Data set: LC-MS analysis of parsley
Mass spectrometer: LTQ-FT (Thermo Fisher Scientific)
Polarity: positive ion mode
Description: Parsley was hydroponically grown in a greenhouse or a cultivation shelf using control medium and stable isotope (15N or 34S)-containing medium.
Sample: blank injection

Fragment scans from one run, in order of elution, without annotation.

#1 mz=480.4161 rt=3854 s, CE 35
155.0447=3674
292.2766=3403
416.3670=4006
417.4193=3518
423.3555=3728
439.1103=3145
444.8588=6709
453.2845=2986
462.3127=10000
463.3915=8042

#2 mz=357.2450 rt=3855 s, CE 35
269.1692=241
315.9627=336
321.2241=789
339.2480=10000

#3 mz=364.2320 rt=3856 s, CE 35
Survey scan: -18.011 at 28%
135.0516=1182
168.9727=1980
171.0246=1919
223.8315=1144
249.1031=2700
250.2492=2484
328.1137=2581
329.1136=1666
346.3058=10000
347.4061=2496

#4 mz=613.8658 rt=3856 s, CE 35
309.2322=4609
341.0212=4568
353.4115=3459
413.2238=4641
425.2986=6743
484.8049=5454
502.8809=3442
567.5463=5830
593.4807=5762
596.2379=10000

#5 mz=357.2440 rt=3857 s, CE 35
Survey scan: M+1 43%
198.9906=223
245.0779=256
263.2949=344
283.3358=501
321.3360=909
339.1925=10000

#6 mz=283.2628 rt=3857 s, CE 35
95.0063=2371
109.0271=1565
121.1001=957
134.9912=1547
148.8845=912
176.9269=964
225.1567=1609
247.2579=4150
265.1288=10000
266.9652=1008

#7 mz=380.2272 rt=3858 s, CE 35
122.9174=1138
168.0352=679
252.0939=851
318.0620=944
320.3285=1494
322.2282=1013
351.7292=1172
353.1534=1157
362.2741=10000
363.1416=1140

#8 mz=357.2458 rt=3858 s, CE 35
198.9326=205
201.0061=262
209.0839=334
245.0848=473
269.1927=331
283.2585=388
321.2546=1813
339.2990=10000

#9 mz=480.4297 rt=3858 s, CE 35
138.9286=1213
169.0967=2322
336.3707=1162
390.0063=1064
395.4482=1494
420.2727=1486
421.4042=1600
434.2327=2010
449.1186=1332
462.2198=10000

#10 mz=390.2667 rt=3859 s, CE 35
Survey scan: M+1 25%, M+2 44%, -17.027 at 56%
122.8766=978
165.1102=828
181.2039=811
267.1985=784
341.1033=10000
355.1290=2629
359.0581=2173
372.2007=7539
373.1068=2250
381.6583=899

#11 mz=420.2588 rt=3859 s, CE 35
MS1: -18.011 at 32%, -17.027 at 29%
255.2260=2308
275.2052=1450
295.2976=1779
296.8529=2510
343.1121=1943
371.1495=3442
385.0915=6309
388.8466=1937
402.2072=10000
403.0356=4797

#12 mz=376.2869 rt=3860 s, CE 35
228.1476=1465
238.2938=1652
242.1843=1366
291.9615=2103
316.2435=1898
345.0520=1465
358.3626=10000
359.1610=9072
366.8239=4807
367.9123=1504

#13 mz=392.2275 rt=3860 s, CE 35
148.9759=10000
149.9888=4858
166.9456=2041
167.9945=1705
260.1736=1506
278.9488=1626
280.1031=4124
356.3828=978
357.1105=702
375.3776=1672

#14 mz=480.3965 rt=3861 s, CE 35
287.0240=1561
357.1755=1300
371.0502=2117
387.9861=1420
393.2696=1211
418.2979=1444
437.9973=2803
462.2432=10000
463.0403=6904
466.0743=1312

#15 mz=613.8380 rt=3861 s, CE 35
279.1936=5088
324.0305=7549
334.9836=4253
393.4841=3806
441.5068=7432
567.2410=3640
568.6018=6060
570.5401=4583
593.9206=10000
595.8243=9375

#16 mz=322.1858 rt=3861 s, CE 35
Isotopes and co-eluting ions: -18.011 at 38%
111.1511=1322
187.1714=1362
266.1285=1392
276.2891=1713
281.2081=1488
287.2090=1838
293.1453=1290
304.0083=10000
304.8822=5093
313.2661=1691

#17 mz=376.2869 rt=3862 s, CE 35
106.9907=691
209.0173=644
333.9264=760
334.9960=1862
336.0881=1118
345.1504=1209
346.6783=983
349.1754=923
358.4319=10000
359.2053=3994

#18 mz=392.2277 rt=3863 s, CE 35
148.9892=10000
149.9344=6494
166.9513=1744
261.1393=1620
279.0746=1350
279.8995=4202
343.2472=1322
356.3955=1195
374.0641=3428
375.2458=2798

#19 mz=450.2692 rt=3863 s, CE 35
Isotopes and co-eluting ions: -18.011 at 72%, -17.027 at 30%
161.0103=801
265.1693=876
370.8852=936
387.1653=629
390.1788=1093
404.0067=938
415.3543=2886
432.4090=10000
433.1930=3296
440.8098=1674

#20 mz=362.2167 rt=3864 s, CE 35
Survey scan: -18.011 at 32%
125.9433=1251
169.0713=1543
170.9784=1226
279.0534=1218
303.2201=2052
312.8601=1449
316.9359=2046
326.7271=2035
344.3464=10000
345.1656=3955

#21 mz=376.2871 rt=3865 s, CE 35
114.9941=3169
137.0079=3008
183.0547=3218
212.7559=3140
261.2533=3708
334.8405=8672
340.7149=8574
357.9557=8828
359.0592=10000
367.0669=5654

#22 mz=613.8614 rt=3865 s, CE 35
247.1272=3252
264.9949=2773
369.1906=4465
451.3433=5708
465.2609=4321
511.3853=3838
525.1808=3352
552.4188=3013
581.1616=2666
595.4331=10000

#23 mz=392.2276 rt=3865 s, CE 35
148.8809=10000
149.9851=7051
167.0008=3394
168.0597=835
253.1842=1093
260.8557=975
279.9385=3730
325.3266=935
374.4193=5918
375.2288=1373

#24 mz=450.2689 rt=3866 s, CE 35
178.8762=798
248.2815=731
329.2010=776
363.2230=806
371.9042=632
408.8599=2600
414.6603=1493
415.2939=6382
431.9540=5439
432.9864=10000

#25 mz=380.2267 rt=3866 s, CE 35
165.0445=882
291.8471=1054
293.2316=1509
316.9697=1116
321.3982=1155
336.1700=1764
338.7694=1777
344.7499=1289
362.2284=10000
363.1534=2096

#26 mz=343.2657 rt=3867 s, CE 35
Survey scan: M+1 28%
307.3775=285
325.2230=10000

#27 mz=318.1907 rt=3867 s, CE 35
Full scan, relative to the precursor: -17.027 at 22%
137.0455=517
168.9958=930
182.8886=474
211.2064=419
255.1076=417
260.2520=659
268.8403=1884
277.0408=466
283.1578=1338
301.1244=10000

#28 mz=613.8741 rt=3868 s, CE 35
196.9807=6836
277.2746=5229
341.4181=8296
383.0632=6333
469.5425=7891
482.7952=10000
498.4045=6392
538.9277=5161
555.1223=8374
595.5463=9224

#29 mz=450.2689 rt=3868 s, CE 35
165.1812=1053
280.0429=698
304.7699=678
397.4634=1246
399.2422=660
401.0979=1285
415.1986=10000
432.0933=6313
432.9303=6348
441.2859=1273

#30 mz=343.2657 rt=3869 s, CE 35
307.3536=363
325.2137=10000

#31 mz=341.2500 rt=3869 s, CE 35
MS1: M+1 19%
121.0067=401
134.9745=337
160.9847=220
173.0002=234
209.0306=286
247.2914=267
283.1477=210
299.2526=217
305.1413=334
323.2330=10000

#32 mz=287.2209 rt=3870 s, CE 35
132.9851=1086
174.9682=4517
187.0895=792
213.1153=1069
222.9493=1226
224.9377=2766
229.0267=1555
251.2676=884
255.2201=4587
269.0629=10000

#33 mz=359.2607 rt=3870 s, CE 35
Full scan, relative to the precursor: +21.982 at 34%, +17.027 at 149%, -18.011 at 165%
120.0643=293
172.9434=338
213.0610=409
258.9964=533
282.9101=274
313.1135=800
317.9952=422
323.2119=880
341.1848=10000
342.2100=583

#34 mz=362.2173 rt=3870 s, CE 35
123.1293=966
163.0924=859
169.1824=986
222.0897=859
281.1725=1093
298.9797=1215
310.7927=1030
313.1978=1680
344.2932=10000
345.0283=3142

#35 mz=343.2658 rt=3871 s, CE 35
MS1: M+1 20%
307.2867=411
325.2920=10000

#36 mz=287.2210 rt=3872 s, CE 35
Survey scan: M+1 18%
111.1260=784
163.2106=802
174.9262=4224
222.9261=2301
224.8719=2537
228.7784=1608
251.2504=1465
269.1727=10000
270.2799=803
278.1467=1346

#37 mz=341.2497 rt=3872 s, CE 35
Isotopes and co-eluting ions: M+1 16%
121.0339=207
123.0026=246
135.0876=275
169.0113=214
209.0017=278
247.2396=310
305.2861=239
323.2503=10000

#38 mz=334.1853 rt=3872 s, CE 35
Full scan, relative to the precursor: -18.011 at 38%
100.9670=3350
111.0962=2947
112.9582=6157
115.0362=2454
149.0198=8594
167.0562=3523
170.9592=4954
299.0745=2944
316.1975=10000
316.9815=6543

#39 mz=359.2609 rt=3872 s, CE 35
247.2579=500
271.2173=900
305.2126=807
313.1876=1339
315.1418=911
318.0652=453
323.3087=1278
331.1145=1113
341.2365=10000
350.1515=373

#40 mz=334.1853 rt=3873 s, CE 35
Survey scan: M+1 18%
100.9938=4700
111.0237=4141
113.0329=4792
114.9840=3098
149.0269=6870
166.9739=4575
171.0004=8745
288.2908=3943
316.3148=10000
317.0420=5474

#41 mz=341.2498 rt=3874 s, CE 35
121.1214=317
135.1014=320
137.1397=205
181.2238=217
197.0635=202
295.0559=243
305.2144=392
323.1709=10000

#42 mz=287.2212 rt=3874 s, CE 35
161.1221=1093
174.9641=4907
222.7400=820
225.1284=2152
241.0695=1131
250.9218=1113
255.2161=5293
259.1737=973
269.2587=10000
270.2763=1361

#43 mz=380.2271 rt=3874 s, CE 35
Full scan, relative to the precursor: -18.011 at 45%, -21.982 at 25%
199.1615=714
234.1766=663
272.1466=448
280.9725=367
320.0920=819
323.1527=418
334.9715=534
344.3743=833
362.3158=10000
363.1906=2269

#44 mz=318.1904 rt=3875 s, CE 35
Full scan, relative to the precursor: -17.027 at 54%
156.8142=825
183.1136=1268
195.0183=602
247.0561=581
254.9252=625
282.1460=391
283.0140=973
286.9872=403
300.2848=4885
301.0189=10000

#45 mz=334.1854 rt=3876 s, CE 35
96.9814=3245
101.0078=3875
112.9946=6626
149.0782=7241
167.0074=5195
169.0098=3943
170.9446=6792
292.9059=3042
316.1783=10000
317.0224=5723

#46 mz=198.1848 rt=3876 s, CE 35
68.9900=4744
80.9983=4031
83.0013=10000
92.9538=3894
94.9948=4768
96.9479=9507
107.0555=6060
111.0105=3650
121.0781=4380
128.0573=3877

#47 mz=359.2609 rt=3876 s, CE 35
164.0717=363
197.0792=329
225.2514=361
245.2858=376
251.1607=360
265.3314=348
313.1235=1207
323.2133=1492
340.6909=842
341.3580=10000

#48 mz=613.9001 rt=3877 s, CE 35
283.1307=5786
296.9962=6357
409.3599=6514
421.1826=10000
432.3655=6992
465.1622=6880
525.2257=6543
577.6039=7002
578.3320=6621
595.5129=9893

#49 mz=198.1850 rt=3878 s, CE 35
68.9763=4619
80.9546=3845
82.9779=10000
93.0322=4355
94.9770=4929
97.0105=8882
107.0746=5298
114.0867=2991
120.9507=4570
128.0679=2915

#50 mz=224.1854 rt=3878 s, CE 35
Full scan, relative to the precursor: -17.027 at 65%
178.1142=436
182.9482=10000
200.9239=400
207.1327=7720
208.0041=2126
209.9526=272

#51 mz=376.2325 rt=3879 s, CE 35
157.0113=3489
292.9795=3057
299.2150=3582
334.3021=4307
340.3908=7495
341.2011=7192
344.3153=3777
344.9216=3684
358.7062=10000
359.3846=6250

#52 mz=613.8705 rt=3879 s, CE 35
383.4094=3887
391.0530=3220
453.1555=10000
456.5039=2241
535.3674=2216
561.6617=2141
578.4230=2344
594.8843=5581
595.6038=2717
596.4286=4707

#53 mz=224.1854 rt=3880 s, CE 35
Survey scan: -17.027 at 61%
178.1119=338
182.8002=10000
200.9147=720
206.9977=8838
208.1129=2627

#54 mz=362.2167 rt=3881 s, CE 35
200.9754=1011
222.1175=1271
232.1480=1206
233.2534=1592
237.0708=2455
307.0269=1163
334.0009=1277
342.2449=1159
344.2767=10000
353.1268=1700

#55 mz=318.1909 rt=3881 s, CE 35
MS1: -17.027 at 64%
96.9983=1098
157.1273=766
168.9789=1159
183.1035=1381
241.1006=1199
268.8077=966
283.1541=634
286.9828=684
300.1592=3342
300.9955=10000

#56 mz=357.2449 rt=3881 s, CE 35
212.8582=208
225.1223=232
245.3029=327
269.1358=365
283.2976=253
311.0838=303
313.9283=284
321.1785=578
339.2231=10000

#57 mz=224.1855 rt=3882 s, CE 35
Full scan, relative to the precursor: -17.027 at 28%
164.9956=248
178.1456=326
182.8614=10000
200.8468=765
206.9724=9893
208.0090=2238
210.0595=230

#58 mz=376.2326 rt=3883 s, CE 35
272.2834=840
276.9886=1293
287.3135=1493
293.0171=1083
316.0858=1986
327.2036=841
334.6606=1608
340.8254=2617
358.2210=10000
359.0993=4951

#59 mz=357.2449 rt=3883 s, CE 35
208.9412=214
262.9868=290
313.2015=215
321.2944=443
339.2192=10000

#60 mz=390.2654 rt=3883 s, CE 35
127.0328=968
141.0216=1007
181.0837=950
189.0234=1011
302.2523=1597
314.3630=1074
341.2711=10000
355.2373=3933
372.2350=6489
373.1062=5420

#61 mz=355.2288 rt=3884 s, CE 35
159.1363=395
201.1625=233
267.2650=301
309.1799=276
313.2553=297
313.9813=1880
319.3036=254
337.2282=10000

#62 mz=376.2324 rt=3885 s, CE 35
140.9380=3040
241.2215=3865
301.9381=2314
327.0491=3542
335.0043=4165
339.8934=2482
341.1896=4626
345.2641=2075
358.0642=10000
359.2641=9741

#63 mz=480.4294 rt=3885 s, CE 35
271.1167=1687
322.3846=2100
373.2323=2323
393.4195=2505
420.6847=3113
421.3108=2722
438.1168=2054
443.6747=1881
462.1216=10000
463.0891=6372

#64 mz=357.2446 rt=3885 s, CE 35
197.1049=265
209.1644=231
245.0768=424
263.3289=220
268.9516=223
303.0303=266
315.7440=210
321.3174=1271
339.2180=10000

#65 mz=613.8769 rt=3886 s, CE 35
347.0328=2710
397.2237=5308
425.2771=4011
426.2927=3196
440.9666=2896
463.4091=3120
551.4698=3030
553.3188=7993
555.2047=3672
595.1196=10000

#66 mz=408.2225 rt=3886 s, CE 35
166.9415=428
260.2398=537
324.2206=529
348.7819=832
350.1813=700
355.3205=444
362.1515=453
379.1371=681
390.3656=10000
391.3391=1479

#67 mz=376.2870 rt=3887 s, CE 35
213.9785=1212
289.2010=1578
317.2252=1192
324.9310=3743
330.0133=1520
331.2904=1223
341.0531=6284
358.3168=10000
359.1183=5005
360.7204=1591

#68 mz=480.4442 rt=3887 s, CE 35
336.0095=2871
349.0567=2881
350.9998=2362
367.3174=1722
403.9229=1914
422.3554=3596
434.1870=3003
435.0611=1647
462.2839=10000
463.2788=7666

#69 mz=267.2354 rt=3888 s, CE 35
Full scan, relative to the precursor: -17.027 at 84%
108.9415=1027
123.0640=3208
168.9861=2693
209.1429=3845
211.0666=1355
231.1888=955
235.0145=1122
249.1153=10000
250.2770=1642
251.0151=1091

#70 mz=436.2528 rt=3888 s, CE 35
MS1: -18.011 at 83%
165.1450=1388
166.8447=1361
376.1319=2325
389.7892=1830
390.8311=1244
400.8132=1378
412.8977=1152
418.0734=10000
419.0327=3303
426.9724=1742

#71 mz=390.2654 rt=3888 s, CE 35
122.9284=1169
189.0303=1425
203.1598=1142
323.2014=1909
341.2772=10000
354.6815=5127
358.9282=5020
361.9198=1255
372.1688=4485
373.1829=3655

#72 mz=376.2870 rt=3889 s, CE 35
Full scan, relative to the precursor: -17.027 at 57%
125.0082=1438
159.0044=1396
176.7975=1569
326.9218=1566
331.4035=2112
341.0753=7031
345.1223=1490
348.1131=1614
358.3466=3291
359.0854=10000

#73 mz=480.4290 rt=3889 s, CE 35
275.0319=3086
382.0045=1458
406.9064=3594
421.4403=2345
434.2628=3230
435.1622=2529
445.1442=1525
462.5381=10000
463.2735=3589
471.7151=4404

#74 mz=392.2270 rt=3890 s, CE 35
148.9051=10000
149.9639=4524
166.9450=1895
260.2865=1390
279.1087=1456
280.1158=1853
335.2847=612
343.2475=1567
374.0717=2546
375.3485=2170

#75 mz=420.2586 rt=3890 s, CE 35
139.0429=1632
256.0384=1813
353.2536=3215
357.2023=3850
377.2673=1534
379.0121=1533
385.0209=8965
400.8748=1573
402.2478=10000
403.1068=7046

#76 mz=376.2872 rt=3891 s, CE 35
217.1625=1489
244.2430=2067
296.9626=1379
335.2621=1357
340.3626=1674
341.0150=5659
356.2917=2355
358.4371=10000
359.3155=6846
360.9548=2169

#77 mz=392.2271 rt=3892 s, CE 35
148.9360=10000
150.0001=4133
166.9153=904
167.9746=934
261.0007=691
278.9707=688
279.9664=2184
357.3111=1967
374.3483=2654
375.1647=941

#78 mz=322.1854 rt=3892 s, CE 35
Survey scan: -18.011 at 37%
96.8926=1301
99.0255=1302
169.1195=1239
211.1364=1520
234.1434=1417
276.0267=1230
280.8105=1631
284.2362=1593
304.1665=10000
305.2069=4109

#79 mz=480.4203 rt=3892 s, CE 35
267.0058=2666
283.1028=3296
335.3191=3042
416.9722=3157
426.6779=3210
433.8340=3064
435.0809=2771
445.0250=10000
462.1203=5210
463.0102=8232

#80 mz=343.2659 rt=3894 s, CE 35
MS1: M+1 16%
240.2704=425
307.1443=547
325.2227=10000

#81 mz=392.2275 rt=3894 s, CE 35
149.0035=10000
149.8980=6021
167.0671=2400
260.0083=631
260.8820=614
261.8990=847
278.9966=1235
279.9559=3191
374.2959=4451
375.2786=1058

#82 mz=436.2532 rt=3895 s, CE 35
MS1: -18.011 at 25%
156.8439=3511
232.9137=5859
283.8033=4849
292.0285=5054
376.1543=6646
385.7982=4824
390.3432=5923
391.3207=3816
400.7768=10000
419.3759=4951

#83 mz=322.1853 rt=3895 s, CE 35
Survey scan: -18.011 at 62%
110.9977=1218
207.0002=1587
234.2746=1730
265.0054=1497
276.0411=4822
281.0886=2194
286.3420=2307
286.9724=1682
304.3544=10000
305.1762=2244

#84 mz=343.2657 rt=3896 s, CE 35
240.2491=1158
307.1442=364
324.6743=504
325.3157=10000

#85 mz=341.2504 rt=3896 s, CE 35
121.0668=502
135.0769=440
169.1428=202
183.1319=267
209.1068=237
247.2578=425
283.1898=246
305.2801=457
323.2122=10000
324.0740=370

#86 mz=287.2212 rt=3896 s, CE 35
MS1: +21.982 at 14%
95.0745=1696
161.1059=1603
174.9601=3015
189.1687=1884
213.0616=1688
225.0536=2384
241.1519=2900
255.1154=8838
269.1382=10000
270.0301=1775

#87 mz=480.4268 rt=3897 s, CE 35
195.2311=2120
322.8545=1948
359.9637=2778
416.4224=2820
434.2774=2153
444.0628=3457
444.9468=4958
462.2704=10000
463.1699=2786
471.2861=4988

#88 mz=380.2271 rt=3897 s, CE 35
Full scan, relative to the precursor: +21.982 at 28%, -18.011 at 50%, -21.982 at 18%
181.2291=987
272.9941=889
292.1536=731
306.3459=840
320.0360=961
334.0151=1108
339.2205=1807
344.4102=1517
362.2014=10000
363.1750=3967

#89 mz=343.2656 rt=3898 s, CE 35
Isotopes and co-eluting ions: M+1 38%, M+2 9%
240.2647=2028
307.2091=396
325.1983=10000

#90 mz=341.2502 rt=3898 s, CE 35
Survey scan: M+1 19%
109.0211=234
121.0400=359
134.9677=259
147.0921=323
149.0471=231
209.1474=216
231.0233=236
247.3102=521
305.2357=305
323.1938=10000

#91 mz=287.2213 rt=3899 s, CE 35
160.9789=935
174.9258=3274
191.1743=1506
222.9839=1659
224.9288=2578
227.2151=1689
240.9500=895
245.7570=1455
255.1905=3755
269.1639=10000

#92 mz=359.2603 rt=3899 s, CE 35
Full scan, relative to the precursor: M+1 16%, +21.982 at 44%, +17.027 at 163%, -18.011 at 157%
255.1841=470
295.1665=648
310.0804=671
313.1415=1060
314.1224=303
320.7070=447
323.1169=1610
324.1456=325
331.2952=292
341.3114=10000

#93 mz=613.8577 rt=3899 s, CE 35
237.2619=4902
261.1474=3137
294.9823=2496
425.6935=3162
467.7752=2563
510.9580=2744
567.1204=4460
572.8786=3376
595.3615=10000
596.0192=5000

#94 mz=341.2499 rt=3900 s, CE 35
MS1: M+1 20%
108.9263=226
121.0769=376
123.0454=228
135.0931=262
149.0314=252
247.2161=548
253.2844=223
299.3303=240
305.1873=398
323.1711=10000

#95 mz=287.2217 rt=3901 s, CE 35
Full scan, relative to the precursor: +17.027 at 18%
174.9843=2607
187.0469=966
188.8637=870
213.1214=1388
223.1360=2444
225.1638=1506
241.1626=2236
255.1519=4216
259.1605=1354
269.1519=10000

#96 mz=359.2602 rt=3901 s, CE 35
224.8513=251
226.9958=236
229.1830=242
263.1459=251
270.8963=679
285.2975=323
318.2032=206
323.1624=1689
324.0251=258
341.2541=10000

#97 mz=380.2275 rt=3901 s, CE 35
134.1079=903
178.1564=1038
289.9498=1230
302.0921=1284
318.3552=659
338.8906=2404
352.3150=900
362.3592=10000
363.1508=2959
371.3170=805

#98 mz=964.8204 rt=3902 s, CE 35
575.3652=4048
852.0927=7393
906.5496=3098
918.2554=2668
946.3513=10000

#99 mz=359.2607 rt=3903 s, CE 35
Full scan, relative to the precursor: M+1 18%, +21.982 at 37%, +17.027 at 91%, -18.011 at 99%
213.0798=414
250.9911=341
257.7776=274
269.1364=273
270.8469=597
323.1189=1633
327.1331=300
341.1898=10000
342.1964=498
349.7885=283

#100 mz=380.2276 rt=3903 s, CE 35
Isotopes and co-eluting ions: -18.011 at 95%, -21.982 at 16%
120.9344=1233
164.9008=2183
249.1820=2971
282.2467=2773
286.2106=1460
317.8189=1234
335.3053=1395
338.9279=2122
362.3116=10000
363.1724=5342
